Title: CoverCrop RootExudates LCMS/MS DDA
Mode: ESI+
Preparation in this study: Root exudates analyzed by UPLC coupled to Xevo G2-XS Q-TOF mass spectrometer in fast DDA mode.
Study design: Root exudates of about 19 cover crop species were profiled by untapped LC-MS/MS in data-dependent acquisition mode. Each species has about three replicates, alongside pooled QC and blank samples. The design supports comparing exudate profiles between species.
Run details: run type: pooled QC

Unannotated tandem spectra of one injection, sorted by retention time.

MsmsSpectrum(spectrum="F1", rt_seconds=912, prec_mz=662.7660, ms2=[(164.9197,123),(580.9250,130),(596.4882,195),(636.4285,117),(662.7677,999)])

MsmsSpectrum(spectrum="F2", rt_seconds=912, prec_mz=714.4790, ms2=[(301.1386,642),(407.4966,785),(437.0468,963),(455.0553,999),(545.3114,642),(672.9753,785)])

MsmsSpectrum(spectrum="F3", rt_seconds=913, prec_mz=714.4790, ms2=[(87.0442,38),(133.0786,36),(183.0939,36),(299.2614,52),(428.8081,38),(437.1953,42),(511.0536,64),(546.3150,44),(629.4935,42),(641.3782,36),(657.3599,46),(664.2637,36),(714.4822,999)])

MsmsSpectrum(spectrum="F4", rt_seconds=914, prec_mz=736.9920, ms2=[(231.1000,53),(298.2407,53),(331.0112,62),(395.1850,56),(431.1031,80),(518.3420,183),(654.9341,97),(655.0234,68),(678.7618,103),(710.4415,74),(737.0022,999)])

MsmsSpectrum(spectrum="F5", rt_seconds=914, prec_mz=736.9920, ms2=[(142.9372,655),(192.9382,562),(351.2486,655),(353.1749,718),(397.1140,562),(422.2411,593),(488.3652,562),(491.2755,936),(683.0762,655),(691.5889,999),(718.7374,686)])

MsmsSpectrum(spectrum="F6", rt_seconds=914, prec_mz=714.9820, ms2=[(299.9674,35),(479.7776,39),(552.5109,72),(570.4316,49),(583.8958,76),(602.4749,59),(632.9472,49),(714.9838,999)])

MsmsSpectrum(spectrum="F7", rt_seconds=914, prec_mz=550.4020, ms2=[(175.9485,375),(267.2763,520),(294.1726,999),(496.2704,375),(505.3389,375)])

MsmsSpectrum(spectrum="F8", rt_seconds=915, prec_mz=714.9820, ms2=[(89.0543,41),(374.2312,92),(546.1733,37),(551.9332,67),(563.2106,78),(566.4370,37),(627.5068,39),(671.4073,56),(671.4525,41),(674.9846,48),(714.9808,999)])

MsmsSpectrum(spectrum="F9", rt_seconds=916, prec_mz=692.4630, ms2=[(273.2010,148),(385.0329,148),(447.3072,164),(465.2058,156),(539.2911,148),(548.4012,148),(598.3228,172),(692.4585,999)])

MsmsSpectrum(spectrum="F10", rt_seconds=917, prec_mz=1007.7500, ms2=[(215.1469,42),(477.4728,38),(840.5157,52),(923.8074,46),(924.7021,69),(926.9502,42),(973.6833,50),(1007.7478,999)])

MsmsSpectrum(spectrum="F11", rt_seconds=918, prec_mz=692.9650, ms2=[(185.0179,41),(346.1392,39),(439.1510,60),(535.3611,37),(549.3775,55),(608.3655,37),(618.2556,60),(653.4671,105),(692.9679,999)])

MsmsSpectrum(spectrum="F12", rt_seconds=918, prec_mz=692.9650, ms2=[(215.1433,642),(233.1796,714),(313.0552,642),(360.9924,927),(473.8065,678),(564.8676,785),(611.3804,642),(653.0374,642),(664.4781,642),(680.5983,999)])

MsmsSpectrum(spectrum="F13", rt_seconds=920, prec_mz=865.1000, ms2=[(224.0261,47),(468.3196,58),(510.8698,66),(569.9395,47),(663.0651,61),(745.5060,169),(819.5861,95),(865.1026,999)])

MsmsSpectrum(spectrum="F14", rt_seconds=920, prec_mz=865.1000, ms2=[(169.0863,33),(283.1535,35),(311.3056,31),(517.4326,35),(648.4374,31),(779.8696,33),(782.9479,35),(841.5633,33),(863.1863,49),(865.0970,999)])

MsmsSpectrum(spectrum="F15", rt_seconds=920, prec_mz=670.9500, ms2=[(374.1870,999),(541.4966,513),(583.5997,540),(626.3997,594),(654.5916,648)])

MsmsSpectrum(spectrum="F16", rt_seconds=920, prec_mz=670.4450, ms2=[(221.0805,229),(249.9703,187),(393.0785,219),(407.0021,198),(497.8114,229),(578.3327,291),(587.3465,271),(630.9610,208),(648.1002,343),(648.1134,777),(648.4522,999),(648.7718,250),(661.4929,187)])

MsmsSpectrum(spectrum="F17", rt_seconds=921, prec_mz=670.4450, ms2=[(160.1439,638),(161.0329,999),(265.1648,489),(275.0869,425),(280.1840,425),(319.1433,404),(365.1977,383),(368.0423,425),(441.2868,425),(452.7549,786),(519.4439,446),(520.6749,425),(523.6494,446),(624.3690,425),(648.7619,553),(649.4505,489)])

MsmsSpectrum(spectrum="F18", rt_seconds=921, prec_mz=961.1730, ms2=[(486.9406,16),(557.1415,11),(568.2793,16),(702.6669,12),(732.6019,10),(733.4676,15),(759.6459,21),(855.6354,10),(877.9068,16),(880.9682,10),(961.1650,999)])

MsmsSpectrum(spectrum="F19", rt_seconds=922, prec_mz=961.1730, ms2=[(310.2836,13),(472.7691,11),(900.9750,11),(944.6114,10),(961.1640,999)])

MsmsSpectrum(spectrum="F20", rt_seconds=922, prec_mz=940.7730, ms2=[(223.8765,50),(488.8245,55),(608.8312,62),(622.5872,50),(670.0467,52),(752.6553,57),(779.6277,45),(874.6800,45),(907.0920,50),(940.7631,999)])

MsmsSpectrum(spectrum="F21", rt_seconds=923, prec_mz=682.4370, ms2=[(249.8808,874),(295.1013,999),(347.1438,749),(399.2943,749),(451.2484,832),(621.8613,791),(630.3876,832)])

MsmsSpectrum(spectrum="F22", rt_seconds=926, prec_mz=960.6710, ms2=[(137.0582,25),(217.1522,35),(687.3694,22),(783.2347,21),(811.9543,30),(886.9593,73),(943.0588,25),(960.6604,999)])

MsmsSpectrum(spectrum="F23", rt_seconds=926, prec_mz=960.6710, ms2=[(474.2211,36),(590.8311,15),(645.0219,18),(675.9099,28),(773.9843,16),(779.5925,45),(799.9302,18),(815.5388,23),(821.3395,16),(861.7782,21),(876.8648,24),(884.5852,16),(943.9553,16),(960.6625,999)])

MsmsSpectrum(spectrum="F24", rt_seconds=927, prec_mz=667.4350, ms2=[(176.1337,631),(238.1784,500),(309.2799,999),(311.2922,684),(648.4474,605)])

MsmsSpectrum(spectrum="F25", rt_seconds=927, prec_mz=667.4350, ms2=[(310.2866,540),(311.2865,513),(312.3038,999),(383.2018,675),(393.1110,567),(408.9103,702),(542.9233,864),(554.3903,702),(581.6837,540),(587.0980,648),(613.4123,486),(648.0875,756)])

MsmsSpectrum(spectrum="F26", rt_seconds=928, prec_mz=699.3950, ms2=[(107.9708,558),(259.1164,558),(268.9622,442),(379.8953,418),(389.2517,418),(422.0098,697),(428.0480,558),(443.1041,465),(445.1798,442),(529.9787,999),(699.3882,651)])

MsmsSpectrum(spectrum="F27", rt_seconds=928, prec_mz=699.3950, ms2=[(375.3001,952),(378.2927,720),(401.2604,441),(448.5489,441),(477.9169,441),(505.4760,511),(609.2372,418),(616.9709,720),(683.4214,999),(699.3929,418)])

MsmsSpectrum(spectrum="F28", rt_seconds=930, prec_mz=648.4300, ms2=[(281.1653,11),(297.2721,11),(343.0976,27),(391.0354,10),(434.6923,13),(445.2575,10),(495.2584,25),(495.2785,31),(495.2896,12),(551.3267,32),(552.3168,13),(552.3387,10),(607.3981,24),(607.4707,12),(609.3953,10),(612.1681,14),(621.3807,11),(637.4246,11),(648.4396,999)])

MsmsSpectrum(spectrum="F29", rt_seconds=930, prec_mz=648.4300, ms2=[(103.0757,307),(350.8141,188),(399.1062,178),(495.2857,287),(496.9830,188),(501.9488,208),(517.3153,188),(551.3238,850),(551.3471,287),(607.3741,198),(608.3955,909),(614.3770,999),(615.4614,307),(631.5295,247)])

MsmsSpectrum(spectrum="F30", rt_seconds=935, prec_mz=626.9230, ms2=[(133.0883,77),(273.1415,57),(355.0172,60),(411.8459,57),(511.1857,51),(524.4911,57),(545.7098,65),(555.4218,60),(602.9288,51),(609.2418,51),(610.3121,108),(616.1788,97),(626.9300,999)])
